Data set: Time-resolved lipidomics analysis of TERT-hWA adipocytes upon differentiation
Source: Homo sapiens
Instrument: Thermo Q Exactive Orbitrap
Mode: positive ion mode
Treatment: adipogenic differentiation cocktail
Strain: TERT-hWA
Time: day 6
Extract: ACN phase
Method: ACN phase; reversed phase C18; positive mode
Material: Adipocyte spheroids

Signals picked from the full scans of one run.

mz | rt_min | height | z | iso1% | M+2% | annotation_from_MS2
478.3900 | 27.27 | 3.1e5 | - | - | - |
363.1720 | 27.27 | 1.9e5 | - | - | - |
327.0084 | 27.31 | 2.9e6 | - | - | - |
329.0054 | 27.31 | 2.8e6 | - | - | - |
327.0784 | 27.31 | 1.3e6 | - | - | - |
251.0471 | 27.31 | 4.2e5 | - | - | - |
570.4586 | 27.40 | 3.3e5 | 1 | 34 | - | C29H64NO9+
372.3197 | 27.40 | 2.0e5 | - | - | - |
420.3197 | 27.40 | 1.8e5 | - | - | - |
330.0089 | 27.44 | 2.9e5 | - | - | - |
550.5113 | 27.49 | 3.0e5 | - | - | - |
269.2479 | 27.49 | 1.8e5 | - | - | - |
252.9975 | 27.49 | 1.6e5 | - | - | - |
391.2847 | 27.53 | 9.0e6 | 1 | 27 | - |
378.2491 | 27.53 | 4.1e5 | - | - | - |
764.5751 | 27.53 | 2.1e5 | - | - | - |
274.1651 | 27.53 | 1.6e5 | - | - | - |
313.1437 | 27.57 | 3.2e6 | - | - | - | C19H20O4 [M+H]+
492.4056 | 27.57 | 5.6e5 | - | - | - | C30H54NO4+
267.1723 | 27.57 | 4.2e5 | - | - | - | C12H28O4P+
545.3400 | 27.57 | 3.8e5 | - | - | - |
492.4420 | 27.57 | 1.7e5 | - | - | - |
279.1594 | 27.66 | 7.2e6 | - | - | - | C16H23O4+
328.0817 | 27.66 | 2.7e5 | - | - | - |
294.1551 | 27.66 | 2.2e5 | - | - | - |
562.3665 | 27.66 | 1.8e5 | - | - | - |
350.3269 | 27.71 | 4.2e5 | - | - | - | C19H44NO4+
393.2897 | 27.71 | 2.1e5 | - | - | - |
369.1254 | 27.80 | 7.0e5 | - | - | - |
284.9615 | 27.84 | 1.5e6 | - | - | - | C6H12Cl3O4P [M+H]+
283.2635 | 27.84 | 4.9e5 | 1 | 22 | - | C18H35O2+
289.2740 | 27.84 | 2.6e5 | 1 | 18 | - |
291.2533 | 27.84 | 2.3e5 | - | - | - |
271.1461 | 27.88 | 4.2e5 | - | - | - |
286.9585 | 27.93 | 1.4e6 | 1 | 7 | - |
483.4094 | 28.02 | 1.7e5 | - | - | - |
251.1856 | 28.06 | 6.7e5 | - | - | - | C12H27O5+
331.2028 | 28.06 | 2.5e5 | - | - | - |
403.2331 | 28.06 | 1.8e5 | - | - | - |
314.1471 | 28.11 | 6.8e5 | - | - | - |
419.3161 | 28.11 | 6.0e5 | - | - | - | C26H43O4+
328.0118 | 28.11 | 3.1e5 | - | - | - |
315.2534 | 28.11 | 1.6e5 | - | - | - |
265.2166 | 28.24 | 1.9e5 | - | - | - |
267.1958 | 28.28 | 3.0e5 | - | - | - |
493.4091 | 28.33 | 1.8e5 | - | - | - |
370.1290 | 28.37 | 1.7e5 | - | - | - |
262.9130 | 28.42 | 2.0e5 | - | - | - |
330.9003 | 28.42 | 1.9e5 | - | - | - |
556.4428 | 28.46 | 2.2e5 | - | - | - |
297.2425 | 28.51 | 3.2e5 | - | - | - | C18H33O3+
280.1628 | 28.55 | 1.3e6 | - | - | - |
331.0024 | 28.59 | 8.9e5 | - | - | - |
288.9556 | 28.68 | 4.7e5 | - | - | - |
275.2585 | 28.68 | 2.9e5 | - | - | - |
371.3160 | 28.77 | 7.8e5 | - | - | - | C22H43O4+
526.4324 | 28.77 | 4.3e5 | 1 | 33 | - | C27H60NO8+
273.1850 | 28.86 | 3.8e5 | - | - | - |
253.1802 | 29.12 | 1.8e5 | - | - | - |
319.2247 | 29.34 | 1.8e5 | - | - | - |
424.3639 | 29.52 | 3.8e5 | - | - | - |
269.1363 | 29.56 | 2.2e5 | - | - | - |
398.8880 | 29.56 | 1.8e5 | - | - | - |
313.1929 | 29.70 | 5.8e5 | - | - | - |
287.2220 | 29.78 | 4.4e5 | 1 | 20 | - |
251.0005 | 29.78 | 2.3e5 | - | - | - |
279.2321 | 29.96 | 1.6e5 | - | - | - |
512.4166 | 30.00 | 2.9e5 | - | - | - | C26H58NO8+
414.3134 | 30.00 | 1.6e5 | - | - | - |
271.1155 | 30.05 | 2.2e5 | - | - | - |
439.3830 | 30.05 | 1.6e5 | - | - | - |
329.1575 | 30.31 | 1.6e5 | - | - | - |
264.2537 | 30.40 | 2.4e5 | - | - | - |
330.2196 | 30.45 | 2.8e5 | - | - | - |
363.2531 | 30.45 | 1.9e5 | - | - | - |
412.8537 | 30.45 | 1.7e5 | - | - | - |
299.1470 | 30.62 | 1.7e5 | - | - | - |
410.8568 | 30.97 | 2.6e5 | - | - | - |
348.9905 | 31.02 | 2.5e5 | - | - | - |
482.4060 | 31.06 | 5.3e5 | - | - | - | C25H56NO7+
284.9105 | 31.06 | 3.2e5 | - | - | - |
369.8882 | 31.11 | 1.6e5 | - | - | - |
341.1575 | 31.11 | 1.6e5 | - | - | - |
438.3796 | 31.33 | 6.2e5 | - | - | - | C23H52NO6+
342.8691 | 31.33 | 2.0e5 | - | - | - |
304.2486 | 31.41 | 7.6e5 | - | - | - |
267.1206 | 31.41 | 1.9e5 | - | - | - |
600.4688 | 31.41 | 1.7e5 | - | - | - |
285.1312 | 31.41 | 1.6e5 | - | - | - |
302.1448 | 31.46 | 4.3e5 | - | - | - |
540.4478 | 31.46 | 2.2e5 | - | - | - |
308.2799 | 31.72 | 3.7e5 | - | - | - |
468.3903 | 31.72 | 3.4e5 | - | - | - |
311.1469 | 31.72 | 2.0e5 | - | - | - |
553.4601 | 31.77 | 7.4e5 | 1 | 40 | - |
313.1623 | 31.77 | 1.6e5 | - | - | - |
309.2040 | 31.81 | 2.6e5 | - | - | - |
437.8757 | 31.81 | 1.9e5 | - | - | - |
415.2730 | 32.03 | 1.9e5 | - | - | - |
327.1418 | 32.07 | 1.8e5 | - | - | - |
281.1736 | 32.12 | 1.8e5 | - | - | - |
441.2982 | 32.16 | 3.8e5 | 1 | 28 | - | C26H42NaO4+
478.8445 | 32.16 | 2.2e5 | - | - | - |
425.2153 | 32.16 | 2.0e5 | - | - | - |
301.1414 | 32.21 | 2.4e6 | - | - | - |
413.2668 | 32.25 | 4.4e6 | - | - | - |
335.1256 | 32.25 | 1.2e6 | - | - | - |
354.8948 | 32.25 | 2.8e5 | - | - | - |
350.9874 | 32.25 | 2.3e5 | - | - | - |
399.2297 | 32.29 | 3.1e5 | - | - | - |
349.0604 | 32.29 | 1.7e5 | - | - | - |
383.2046 | 32.34 | 7.2e5 | - | - | - |
614.4846 | 32.34 | 2.2e5 | - | - | - |
269.2095 | 32.34 | 1.9e5 | - | - | - |
272.9417 | 32.51 | 4.0e5 | - | - | - |
311.9294 | 32.51 | 2.4e5 | - | - | - |
420.8855 | 32.56 | 9.8e5 | - | - | - |
352.8979 | 32.56 | 8.8e5 | - | - | - |
340.9292 | 32.56 | 5.2e5 | 1 | 15 | - |
408.9169 | 32.56 | 4.2e5 | - | - | - |
379.9170 | 32.56 | 3.7e5 | - | - | - |
447.9047 | 32.56 | 3.6e5 | - | - | - |
326.3785 | 32.56 | 3.3e5 | 1 | 25 | - |
515.8925 | 32.56 | 3.2e5 | - | - | - |
422.8822 | 32.56 | 3.0e5 | - | - | - |
336.1290 | 32.56 | 2.7e5 | - | - | - |
612.8794 | 32.56 | 2.2e5 | - | - | - |
488.8732 | 32.60 | 7.7e5 | - | - | - |
273.1676 | 32.60 | 7.6e5 | 1 | 10 | - |
556.8607 | 32.60 | 6.8e5 | - | - | - |
624.8481 | 32.60 | 5.6e5 | - | - | - |
299.1105 | 32.60 | 4.9e5 | 1 | 14 | - | C12H20NaO7+
255.0590 | 32.60 | 4.8e5 | - | - | - |
692.8356 | 32.60 | 4.4e5 | - | - | - |
760.8230 | 32.60 | 4.0e5 | - | - | - |
476.9045 | 32.60 | 3.7e5 | 1 | 21 | - |
828.8104 | 32.60 | 3.2e5 | - | - | - |
896.7975 | 32.60 | 3.0e5 | - | - | - |
833.8247 | 32.60 | 2.8e5 | 1 | 48 | - |
731.8437 | 32.60 | 2.8e5 | 1 | 42 | - |
544.8921 | 32.60 | 2.8e5 | 1 | 24 | - |
490.8700 | 32.60 | 2.6e5 | - | - | - |
697.8501 | 32.60 | 2.6e5 | - | - | - |
799.8314 | 32.60 | 2.5e5 | - | - | - |
765.8379 | 32.60 | 2.4e5 | - | - | - |
663.8561 | 32.60 | 2.4e5 | - | - | - |
629.8631 | 32.60 | 2.1e5 | - | - | - |
901.8121 | 32.60 | 2.1e5 | - | - | - |
583.8797 | 32.60 | 2.1e5 | - | - | - |
558.8577 | 32.60 | 2.0e5 | - | - | - |
867.8191 | 32.60 | 2.0e5 | - | - | - |
964.7853 | 32.60 | 1.9e5 | - | - | - |
969.7996 | 32.60 | 1.9e5 | - | - | - |
651.8676 | 32.60 | 1.8e5 | - | - | - |
680.8668 | 32.60 | 1.8e5 | - | - | - |
313.2356 | 32.60 | 1.7e5 | - | - | - |
626.8451 | 32.60 | 1.7e5 | - | - | - |
362.9265 | 32.65 | 1.8e7 | 1 | 5 | 2 |
430.9143 | 32.65 | 1.7e7 | 1 | 7 | 2 |
498.9018 | 32.65 | 1.2e7 | 1 | 8 | 3 |
294.9392 | 32.65 | 9.3e6 | 1 | 4 | - |
566.8893 | 32.65 | 8.8e6 | 1 | 9 | 4 |
634.8767 | 32.65 | 7.2e6 | 1 | 11 | 4 |
702.8641 | 32.65 | 6.1e6 | 1 | 11 | 4 |
770.8515 | 32.65 | 4.8e6 | 1 | 12 | - |
838.8389 | 32.65 | 3.8e6 | 1 | 13 | 6 |
906.8265 | 32.65 | 2.6e6 | 1 | 13 | - |
974.8141 | 32.65 | 1.9e6 | - | - | - |
736.8578 | 32.65 | 1.4e6 | - | - | - |
1042.8017 | 32.65 | 1.3e6 | 1 | 17 | - |
804.8452 | 32.65 | 1.3e6 | - | - | - |
668.8705 | 32.65 | 1.2e6 | 1 | 13 | - |
872.8326 | 32.65 | 1.1e6 | - | - | - |
1110.7894 | 32.65 | 8.8e5 | - | - | - |
378.9006 | 32.65 | 7.7e5 | - | - | - |
446.8882 | 32.65 | 7.6e5 | - | - | - |
940.8204 | 32.65 | 6.6e5 | 1 | 22 | - |
1178.7772 | 32.65 | 6.3e5 | 1 | 20 | - |
514.8760 | 32.65 | 5.1e5 | - | - | - |
324.2172 | 32.65 | 4.7e5 | - | - | - | C18H30NO4+
1076.7954 | 32.65 | 4.5e5 | - | - | - |
600.8832 | 32.65 | 4.4e5 | - | - | - |
771.3532 | 32.65 | 4.1e5 | 2 | 145 | - |
310.9131 | 32.65 | 4.1e5 | - | - | - |
582.8634 | 32.65 | 3.9e5 | - | - | - |
650.8508 | 32.65 | 3.4e5 | - | - | - |
805.3467 | 32.65 | 3.3e5 | - | - | - |
351.0996 | 32.65 | 3.1e5 | 1 | 19 | - |
907.3279 | 32.65 | 3.1e5 | 2 | 108 | - |
873.3342 | 32.65 | 3.0e5 | - | - | - |
744.8449 | 32.65 | 3.0e5 | - | - | - |
812.8323 | 32.65 | 2.6e5 | - | - | - |
669.3722 | 32.65 | 2.3e5 | 2 | 64 | - |
317.1153 | 32.65 | 2.1e5 | - | - | - |
778.8390 | 32.65 | 2.0e5 | 2 | 67 | - |
710.8509 | 32.65 | 2.0e5 | - | - | - |
975.3156 | 32.65 | 1.9e5 | - | - | - |
676.8576 | 32.65 | 1.8e5 | - | - | - |
1043.3043 | 32.65 | 1.7e5 | 2 | 133 | - |
300.8956 | 32.69 | 7.4e5 | - | - | - |
368.8829 | 32.69 | 6.0e5 | - | - | - |
436.8708 | 32.69 | 5.4e5 | - | - | - |
504.8587 | 32.69 | 4.5e5 | - | - | - |
572.8465 | 32.69 | 3.7e5 | - | - | - |
640.8340 | 32.69 | 3.1e5 | - | - | - |
708.8211 | 32.69 | 2.5e5 | - | - | - |
718.8384 | 32.69 | 2.4e5 | - | - | - |
786.8260 | 32.69 | 2.1e5 | - | - | - |
776.8077 | 32.69 | 2.1e5 | - | - | - |
846.8268 | 32.69 | 2.0e5 | - | - | - |
914.8143 | 32.69 | 1.8e5 | 2 | 64 | - |
880.8200 | 32.69 | 1.7e5 | - | - | - |
854.8132 | 32.69 | 1.7e5 | - | - | - |
841.8161 | 32.69 | 1.6e5 | - | - | - |
909.8026 | 32.69 | 1.6e5 | - | - | - |
271.0332 | 32.74 | 1.9e5 | - | - | - |
